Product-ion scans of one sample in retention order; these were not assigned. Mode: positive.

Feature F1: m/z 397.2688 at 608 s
mzs = { 131.002,149.012,223.052,323.228,324.235,341.237,341.306,342.238,359.248,377.249,378.291,378.793,379.292,379.789 };
intensities = { 5,4,6,11,3,17,3,3,11,3,100,49,24,6 };

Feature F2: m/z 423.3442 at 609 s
mzs = { 347.027,378.288,402.281,421.293,423.347 };
intensities = { 8,13,9,7,100 };

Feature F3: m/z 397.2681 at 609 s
mzs = { 109.102,112.029,131.003,149.011,167.024,223.049,245.154,323.226,341.236,359.248,378.290,378.793,379.294,379.794 };
intensities = { 3,10,7,6,3,4,5,12,19,12,100,55,12,6 };

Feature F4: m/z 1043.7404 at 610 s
mzs = { 75.049,327.228,381.299,682.524,685.437,686.443,687.439,860.653,1041.917 };
intensities = { 7,13,5,8,100,52,21,8,8 };

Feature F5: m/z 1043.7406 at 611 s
mzs = { 375.079,381.304,683.503,685.214,685.339,685.432,685.533,686.435,687.432,687.526,688.512,689.378,691.311,868.106 };
intensities = { 6,6,4,4,4,100,10,45,14,4,4,3,7,5 };

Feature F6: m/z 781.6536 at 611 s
mzs = { 161.029,182.972,184.077,237.137,288.913,382.311,422.301,423.344,424.344,425.356,426.324,427.284,576.415,576.915,605.470,606.229,739.593,779.536 };
intensities = { 8,7,20,6,7,11,6,100,39,7,9,7,12,7,16,6,9,7 };

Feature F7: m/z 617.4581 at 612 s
mzs = { 115.087,129.984,191.965,256.202,264.124,274.155,323.227,341.235,359.239,378.259,457.286,576.427,585.883,601.187,602.202,614.447,615.566,617.456 };
intensities = { 5,8,5,5,5,6,6,7,15,9,5,8,5,6,5,4,5,100 };

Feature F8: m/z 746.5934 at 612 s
mzs = { 166.061,184.075,185.073,238.137,269.089,295.188,381.303,382.292,383.293,385.237,387.271,393.295,565.917,566.420,566.930,568.363,744.543,746.600 };
intensities = { 10,100,12,9,11,9,9,13,13,50,10,11,17,12,16,9,14,27 };

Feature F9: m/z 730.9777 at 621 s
mzs = { 120.968,125.001,184.074,185.077,293.292,371.262,371.758,378.294,381.305,544.503,547.461,550.418,550.922,577.513,686.434,727.500,728.487,730.979 };
intensities = { 7,6,100,6,4,15,10,7,6,4,5,10,10,6,10,5,8,36 };

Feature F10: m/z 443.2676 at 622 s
mzs = { 112.991,149.019,169.998,240.925,243.085,262.930,323.226,324.231,327.221,341.237,342.242,359.247,360.250,377.253,397.264,415.275,441.354,443.268 };
intensities = { 11,8,8,10,8,8,42,19,13,100,23,51,21,12,10,9,51,52 };

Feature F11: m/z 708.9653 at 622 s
mzs = { 184.072,235.133,353.269,381.303,390.859,531.366,551.764,552.573,567.559,628.428,629.424,646.429,705.509,705.578,706.489,706.531,706.550,708.964 };
intensities = { 56,15,24,27,20,17,16,17,19,17,15,15,17,32,27,21,18,100 };

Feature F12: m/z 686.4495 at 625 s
mzs = { 164.012,184.082,354.280,401.192,511.414,511.517,518.236,523.478,545.452,683.431,683.975,684.463,686.451 };
intensities = { 6,7,6,7,7,7,7,7,6,6,5,7,100 };

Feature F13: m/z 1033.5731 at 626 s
mzs = { 184.081,381.295,382.304,382.447,385.232,386.245,407.141,408.145,675.262,676.265,677.272,678.253,693.264,1033.564 };
intensities = { 5,24,9,5,4,9,9,6,100,42,24,8,7,12 };

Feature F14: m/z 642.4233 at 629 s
mzs = { 129.112,198.992,219.220,284.274,384.321,390.858,445.302,634.040,639.558,640.455,640.570,642.424 };
intensities = { 6,7,6,5,5,5,7,8,22,8,8,100 };

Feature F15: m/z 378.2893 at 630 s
mzs = { 252.906,259.863,295.200,313.210,318.303,323.228,341.233,359.242,362.860,378.292 };
intensities = { 46,43,32,63,41,100,65,33,32,85 };

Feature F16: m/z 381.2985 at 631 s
mzs = { 107.973,114.028,240.167,296.867,331.217,332.231,341.240,342.242,378.289,379.215,381.299 };
intensities = { 5,4,4,5,5,5,5,3,4,4,100 };

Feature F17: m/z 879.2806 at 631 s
mzs = { 116.052,128.143,172.117,173.120,268.027,286.035,288.031,395.158,471.105,472.108,473.102,474.106,475.102 };
intensities = { 5,4,26,4,3,8,4,3,100,29,52,18,15 };

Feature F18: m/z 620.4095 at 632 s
mzs = { 371.340,553.224,617.394,617.456,618.411,618.504,620.413 };
intensities = { 4,5,3,3,4,3,100 };

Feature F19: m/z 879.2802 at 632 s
mzs = { 128.146,172.118,217.111,286.034,291.078,381.289,425.322,471.105,472.111,473.104,473.859,474.107,475.095,522.604,524.461,576.811,875.586,876.559 };
intensities = { 4,20,4,5,4,3,3,100,26,63,4,23,8,5,4,4,4,4 };

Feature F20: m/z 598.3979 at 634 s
mzs = { 339.277,552.837,595.521,596.381,596.447,598.402 };
intensities = { 6,6,5,6,6,100 };

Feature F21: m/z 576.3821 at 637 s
mzs = { 220.928,514.867,524.218,529.830,567.361,574.378,576.385 };
intensities = { 5,6,7,5,6,7,100 };

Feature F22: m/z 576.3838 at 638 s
mzs = { 322.871,330.895,342.885,370.873,392.855,438.859,459.202,460.821,460.865,465.252,517.297,533.257,556.570,573.376,573.440,574.385,574.445,576.388 };
intensities = { 2,1,1,1,2,2,2,2,1,1,2,2,2,3,5,2,2,100 };

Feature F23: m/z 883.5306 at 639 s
mzs = { 172.114,184.068,381.302,471.102,473.102,479.839,495.572,522.602,528.506,552.762,650.767,811.581,881.605,881.706,883.536 };
intensities = { 6,9,5,8,15,7,12,7,9,7,9,6,10,5,100 };

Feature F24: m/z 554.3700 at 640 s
mzs = { 378.309,512.875,535.482,551.623,552.394,552.606,554.372 };
intensities = { 6,7,4,7,4,4,100 };

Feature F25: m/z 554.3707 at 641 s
mzs = { 173.123,174.121,551.321,551.629,552.349,554.371 };
intensities = { 5,5,4,8,7,100 };

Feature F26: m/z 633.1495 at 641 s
mzs = { 173.128,581.177,598.880,631.436,631.499,633.146 };
intensities = { 8,8,6,5,6,100 };

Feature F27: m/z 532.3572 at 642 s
mzs = { 298.157,329.245,330.256,465.214,529.406,529.488,529.919,530.401,530.530,532.358 };
intensities = { 3,3,4,3,5,2,3,4,6,100 };

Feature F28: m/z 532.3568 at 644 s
mzs = { 270.310,329.242,465.227,466.217,493.089,529.333,530.521,532.359 };
intensities = { 2,3,6,4,3,2,3,100 };

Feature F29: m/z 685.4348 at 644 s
mzs = { 164.011,184.083,329.243,330.252,351.211,359.249,381.309,387.228,403.276,532.360,543.894,549.472,607.515,619.526,682.462,683.438,685.435 };
intensities = { 6,4,13,9,4,4,6,3,3,6,4,3,4,6,5,9,100 };

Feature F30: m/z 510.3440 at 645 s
mzs = { 177.115,254.134,266.286,331.222,371.770,422.810,465.248,466.239,469.260,471.099,494.497,507.326,507.576,507.831,508.337,508.536,508.578,510.345 };
intensities = { 3,5,4,5,4,6,5,5,4,4,8,4,5,4,7,8,6,100 };

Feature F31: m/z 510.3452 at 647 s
mzs = { 144.079,240.921,266.286,350.224,465.255,466.252,471.103,481.258,489.390,492.792,494.519,507.353,507.519,507.589,508.344,508.552,510.346 };
intensities = { 4,6,3,4,4,5,3,4,2,3,4,3,2,5,4,8,100 };

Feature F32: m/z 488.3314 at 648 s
mzs = { 240.926,339.215,372.775,485.346,485.800,488.331 };
intensities = { 4,6,7,9,6,100 };

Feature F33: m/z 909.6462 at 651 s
mzs = { 382.311,522.599,553.462,554.475,907.684,909.643 };
intensities = { 7,5,10,8,7,100 };

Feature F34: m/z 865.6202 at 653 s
mzs = { 134.097,198.093,358.208,494.560,553.464,578.263,613.500,632.223,665.923,708.724,726.569,822.732,863.185,865.620 };
intensities = { 7,8,7,10,5,7,7,8,7,5,5,8,5,100 };

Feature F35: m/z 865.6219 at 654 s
mzs = { 134.097,146.985,235.148,347.105,381.290,494.562,605.712,638.926,643.723,738.482,795.565,821.688,849.157,862.729,863.148,865.621 };
intensities = { 5,2,2,4,3,6,3,4,3,3,3,3,3,3,3,100 };

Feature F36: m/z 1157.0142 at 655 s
mzs = { 494.568,495.570,496.564,522.604,662.806,1157.010 };
intensities = { 100,29,6,4,7,11 };

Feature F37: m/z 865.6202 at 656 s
mzs = { 103.042,134.096,146.985,184.081,263.143,286.991,381.300,494.568,522.583,614.467,716.382,734.456,737.490,795.553,862.522,863.610,865.617 };
intensities = { 4,18,3,7,7,3,3,6,3,3,4,7,3,3,3,4,100 };

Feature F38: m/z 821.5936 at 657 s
mzs = { 146.977,184.073,189.176,259.167,326.056,387.920,494.564,495.570,520.778,522.597,551.493,639.502,697.487,817.641,818.641,819.577,821.591 };
intensities = { 3,10,3,4,2,4,3,3,3,3,3,4,3,3,2,2,100 };

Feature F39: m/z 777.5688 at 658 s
mzs = { 146.979,181.996,184.074,185.075,186.078,216.931,293.201,294.211,309.137,393.295,430.848,560.281,577.508,599.496,740.400,757.554,774.626,777.569 };
intensities = { 9,5,54,8,5,8,5,7,5,21,5,7,9,6,6,5,5,100 };

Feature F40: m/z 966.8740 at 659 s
mzs = { 413.261,494.567,495.303,495.363,495.569,496.304,496.576,966.871 };
intensities = { 4,100,14,3,52,6,10,7 };

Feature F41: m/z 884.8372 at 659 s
mzs = { 413.269,414.263,494.566,495.300,495.571,496.304,496.568,497.309 };
intensities = { 19,7,96,100,50,30,10,12 };

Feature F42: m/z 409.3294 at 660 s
mzs = { 112.029,130.999,189.021,228.284,301.143,325.855,351.262,369.256,388.275,392.818,406.319,406.816,407.312,409.330 };
intensities = { 2,2,2,2,3,2,2,2,1,2,1,1,2,100 };

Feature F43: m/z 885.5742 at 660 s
mzs = { 301.142,413.267,414.272,494.568,495.300,495.571,496.302,496.572,497.304,885.583 };
intensities = { 3,23,11,100,89,41,31,10,6,9 };

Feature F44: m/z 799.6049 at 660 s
mzs = { 301.143,409.331,410.333,411.338,413.267,414.271 };
intensities = { 9,32,11,3,100,21 };

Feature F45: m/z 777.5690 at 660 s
mzs = { 146.983,184.070,226.959,244.165,247.070,295.105,309.139,393.303,413.272,415.269,494.575,495.308,586.499,643.296,774.497,775.608,775.976,777.570 };
intensities = { 3,9,5,7,5,4,3,3,4,3,3,3,3,3,4,4,5,100 };

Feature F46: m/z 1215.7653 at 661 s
mzs = { 495.562,963.591,1023.105,1212.786,1213.498,1215.765 };
intensities = { 5,5,7,5,7,100 };

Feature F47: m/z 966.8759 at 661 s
mzs = { 494.567,495.300,495.569,496.302,496.577,537.393,677.380,938.598,966.870 };
intensities = { 100,18,39,6,15,3,3,3,7 };

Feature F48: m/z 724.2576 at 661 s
mzs = { 184.074,413.264,415.115,483.293,580.566,627.171,628.159,629.159,667.195,668.204,669.193,683.233,684.237,685.232,685.427,686.231,686.444,724.255 };
intensities = { 6,5,9,6,6,5,6,5,9,9,10,100,19,33,24,21,10,21 };

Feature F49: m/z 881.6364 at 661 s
mzs = { 409.327,413.266,414.272,451.376,452.379,494.567,494.896,495.301,495.568,496.303,497.305,881.645 };
intensities = { 5,11,7,23,11,100,4,63,43,17,4,4 };

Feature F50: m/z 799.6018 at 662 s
mzs = { 184.072,211.159,301.141,347.293,409.326,410.323,410.385,411.334,413.265,414.265,415.273,431.274,487.798,613.476,733.533,734.479,782.554,796.542 };
intensities = { 6,4,11,4,13,5,4,5,100,21,3,5,4,3,4,4,4,3 };

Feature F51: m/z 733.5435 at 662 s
mzs = { 115.968,184.074,185.074,308.301,393.276,489.288,577.499,729.589,730.539,731.480,731.591,733.541 };
intensities = { 5,31,3,4,7,5,5,4,5,5,6,100 };

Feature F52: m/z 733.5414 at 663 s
mzs = { 184.075,185.077,376.886,393.291,399.233,413.204,413.262,567.539,577.505,578.540,579.520,613.486,651.916,691.451,730.558,731.605,733.543 };
intensities = { 52,10,4,8,6,4,4,5,4,7,4,5,6,4,4,5,100 };

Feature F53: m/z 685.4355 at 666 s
mzs = { 120.966,184.072,206.144,239.236,297.251,311.255,362.243,549.489,685.438 };
intensities = { 17,22,20,15,21,13,21,100,48 };

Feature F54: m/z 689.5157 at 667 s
mzs = { 97.104,164.009,167.977,184.075,196.065,237.218,239.237,280.268,282.273,330.904,545.489,549.484,550.497,686.446,687.409,687.469,687.552,689.518 };
intensities = { 7,6,6,8,4,5,8,4,6,5,6,20,9,10,5,6,4,100 };

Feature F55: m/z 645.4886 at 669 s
mzs = { 149.138,240.915,268.262,280.912,299.257,312.879,343.094,351.243,392.842,507.490,508.496,581.753,628.592,642.424,642.882,643.401,645.489 };
intensities = { 3,3,2,2,5,2,3,4,2,4,2,3,3,3,3,3,100 };

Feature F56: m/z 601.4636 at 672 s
mzs = { 598.380,598.523,598.577,599.415,599.521,601.465 };
intensities = { 4,11,3,8,5,100 };

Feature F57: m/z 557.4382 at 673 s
mzs = { 222.902,240.922,244.893,312.882,376.891,444.883,446.871,554.371,554.862,555.233,555.372,557.440 };
intensities = { 5,4,8,4,6,7,5,4,4,6,5,100 };

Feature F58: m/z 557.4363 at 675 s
mzs = { 129.990,158.965,175.874,222.911,226.950,240.923,308.911,312.875,322.868,330.883,348.914,382.835,398.870,400.857,554.370,554.431,555.372,557.440 };
intensities = { 4,8,7,7,9,6,7,5,4,4,5,7,7,7,10,6,7,100 };

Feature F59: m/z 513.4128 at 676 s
mzs = { 240.904,242.922,381.301,382.830,400.844,413.262,510.344,510.515,511.501,513.412 };
intensities = { 5,4,6,3,7,4,3,8,4,100 };

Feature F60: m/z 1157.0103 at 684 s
mzs = { 226.954,362.933,494.567,495.571,495.689,496.565,1157.014 };
intensities = { 6,5,100,28,7,11,8 };

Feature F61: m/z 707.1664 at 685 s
mzs = { 125.000,164.923,184.074,185.074,212.102,226.944,226.968,344.857,412.849,566.552,639.366,662.812,671.441,703.584,704.569,705.440,705.502,707.170 };
intensities = { 8,4,44,10,5,6,10,4,6,9,4,6,5,6,10,4,13,100 };

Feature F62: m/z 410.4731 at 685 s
mzs = { 301.133,344.210,371.166,408.312,410.473 };
intensities = { 8,7,5,6,100 };

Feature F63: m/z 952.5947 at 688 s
mzs = { 164.920,225.026,334.106,494.567,495.563,739.469,749.774,884.346,884.607,885.602,886.613,887.610,888.602,894.757,906.597,907.588,950.667,952.593 };
intensities = { 8,6,8,21,7,8,8,6,100,71,11,27,17,8,17,6,6,36 };

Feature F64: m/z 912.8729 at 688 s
mzs = { 410.489,494.568,495.567,496.568,522.595,523.594,553.455,714.525,753.659,777.512,820.749,831.166,908.671,909.642,910.637 };
intensities = { 6,100,40,10,20,6,4,6,4,4,5,6,7,6,7 };

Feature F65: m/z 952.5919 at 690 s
mzs = { 441.289,494.567,495.558,860.695,883.970,884.605,885.608,886.607,887.606,888.612,889.636,906.582,907.593,908.594,910.165,911.657,950.717,952.587 };
intensities = { 9,20,8,7,6,100,60,19,35,11,6,21,11,11,5,9,6,40 };

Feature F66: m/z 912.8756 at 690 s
mzs = { 226.948,259.176,267.120,393.177,415.177,471.239,494.567,495.569,496.576,523.603,524.610,527.299,528.298,563.221,581.264,583.358,742.629,909.644 };
intensities = { 9,7,7,6,7,17,100,39,13,7,12,15,7,7,6,9,6,11 };

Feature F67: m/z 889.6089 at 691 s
mzs = { 347.098,494.563,495.567,547.363,563.508,564.510,725.540,726.642,752.523,884.578,885.603,886.606,886.709,887.604,889.609 };
intensities = { 16,16,16,4,4,6,4,3,3,6,20,15,3,100,16 };

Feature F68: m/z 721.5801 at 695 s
mzs = { 226.949,341.277,353.234,469.275,470.276,491.808,492.804,494.566,497.315,540.473,542.488,559.779,562.825,612.788,685.436,718.517,719.476,721.583 };
intensities = { 37,38,55,100,48,56,38,60,45,67,49,45,44,48,74,51,69,78 };

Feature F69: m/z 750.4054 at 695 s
mzs = { 66.936,184.073,185.071,494.560,497.308,685.429,688.717,693.337,709.381,710.380,711.379,712.381,713.380,746.480,748.462,748.547,750.399 };
intensities = { 8,10,7,8,8,7,5,7,100,38,53,28,8,9,5,8,6 };

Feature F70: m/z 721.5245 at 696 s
mzs = { 146.983,158.965,167.981,184.091,211.212,313.272,353.229,441.239,469.268,469.337,497.314,540.450,610.753,679.426,685.430,717.511,718.447,721.523 };
intensities = { 36,24,32,20,27,24,37,26,41,26,81,22,20,30,24,28,39,100 };

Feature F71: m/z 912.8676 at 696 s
mzs = { 187.143,259.169,452.516,494.566,495.568,496.573,522.600,523.585,622.746,867.436,909.630,910.646 };
intensities = { 7,16,6,100,42,11,20,6,9,7,6,10 };

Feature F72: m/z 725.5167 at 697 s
mzs = { 243.084,285.244,313.270,469.273,470.277,497.306,498.316,540.456,542.493,656.492,685.427,721.518,721.571,722.463,722.515,723.465,723.516,725.514 };
intensities = { 6,7,9,39,9,37,13,6,7,6,9,7,6,7,6,8,9,100 };

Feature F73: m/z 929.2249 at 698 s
mzs = { 226.953,244.149,481.245,494.567,495.566,616.821,722.470,723.472,725.512,726.492,727.493,746.710,747.500,792.552,883.480,927.428,927.605,929.225 };
intensities = { 20,8,9,28,17,9,8,9,20,12,11,9,8,11,10,9,9,100 };

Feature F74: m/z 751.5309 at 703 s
mzs = { 121.105,285.240,469.280,470.274,494.573,495.288,497.313,523.313,694.369,709.379,710.381,711.377,712.377,713.383,747.514,749.487,749.535,751.526 };
intensities = { 8,4,6,6,4,6,7,5,7,100,58,59,20,10,4,9,7,57 };

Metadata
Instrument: maXis
Preparation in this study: Tooth scrapings extracted with 2:1:1 methanol-acetonitrile-water, sonicated, dried, redissolved in 80% methanol; UPLC Kinetex C18, maXis Q-TOF, positive ESI, m/z 50-2000, data-dependent MS/MS.
Clinical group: chronic periodontitis
Method: C18 reversed-phase UPLC, maXis Q-TOF, positive ESI
Time: month 3 (visit 3)
Title: Periodontitis
